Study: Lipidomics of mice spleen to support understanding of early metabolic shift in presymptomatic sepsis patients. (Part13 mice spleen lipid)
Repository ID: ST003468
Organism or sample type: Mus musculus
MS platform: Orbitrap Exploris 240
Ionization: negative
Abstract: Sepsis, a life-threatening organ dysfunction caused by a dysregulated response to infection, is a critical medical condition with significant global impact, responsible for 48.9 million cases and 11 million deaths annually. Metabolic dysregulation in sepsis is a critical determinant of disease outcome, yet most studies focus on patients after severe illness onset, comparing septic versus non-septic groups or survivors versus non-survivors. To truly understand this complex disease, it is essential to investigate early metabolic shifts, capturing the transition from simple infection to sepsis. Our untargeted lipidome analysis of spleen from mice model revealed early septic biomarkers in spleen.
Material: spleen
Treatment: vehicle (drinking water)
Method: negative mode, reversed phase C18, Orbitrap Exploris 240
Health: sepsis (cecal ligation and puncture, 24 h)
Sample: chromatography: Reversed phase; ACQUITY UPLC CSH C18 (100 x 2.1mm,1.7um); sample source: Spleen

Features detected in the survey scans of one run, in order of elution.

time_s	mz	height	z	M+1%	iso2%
215	681.078	4.1e5	1	50	40
215	700.002	2.2e5	1	46	57
215	815.486	1.2e5	1	47	-
216	416.074	1.1e5	-	-	-
216	219.892	1.0e5	-	-	-
217	621.111	2.8e5	1	42	27
217	630.007	1.2e5	1	49	89
218	207.837	3.7e5	-	-	-
218	215.868	2.3e5	-	-	-
218	209.834	1.3e5	-	-	-
220	418.071	1.0e5	1	22	-
220	255.822	1.7e5	-	-	-
221	229.921	1.4e5	-	-	-
221	225.897	1.3e5	-	-	-
221	239.949	1.2e5	-	-	-
221	303.939	1.0e5	-	-	-
222	791.486	2.2e5	-	-	-
223	814.031	7.1e5	1	37	16
223	806.042	3.4e5	-	-	-
224	848.009	7.4e5	1	52	26
224	868.049	7.0e5	-	-	-
224	847.010	6.5e5	-	-	-
224	804.138	5.9e5	-	-	-
224	771.145	3.3e5	1	59	75
224	867.128	3.1e5	1	74	52
224	538.411	2.4e5	-	-	-
224	834.041	3.2e5	1	71	-
224	879.078	3.0e5	1	75	-
224	817.150	2.1e5	-	-	-
224	872.045	2.0e5	-	-	-
224	843.067	1.7e5	-	-	-
224	857.055	1.7e5	-	-	-
224	855.052	1.5e5	-	-	-
224	706.820	1.3e5	-	-	-
225	746.167	8.1e5	1	65	58
225	823.062	6.1e5	1	33	36
225	225.025	6.0e5	-	-	-
225	203.074	5.5e5	-	-	-
225	763.156	4.0e5	1	50	82
225	827.060	3.5e5	-	-	-
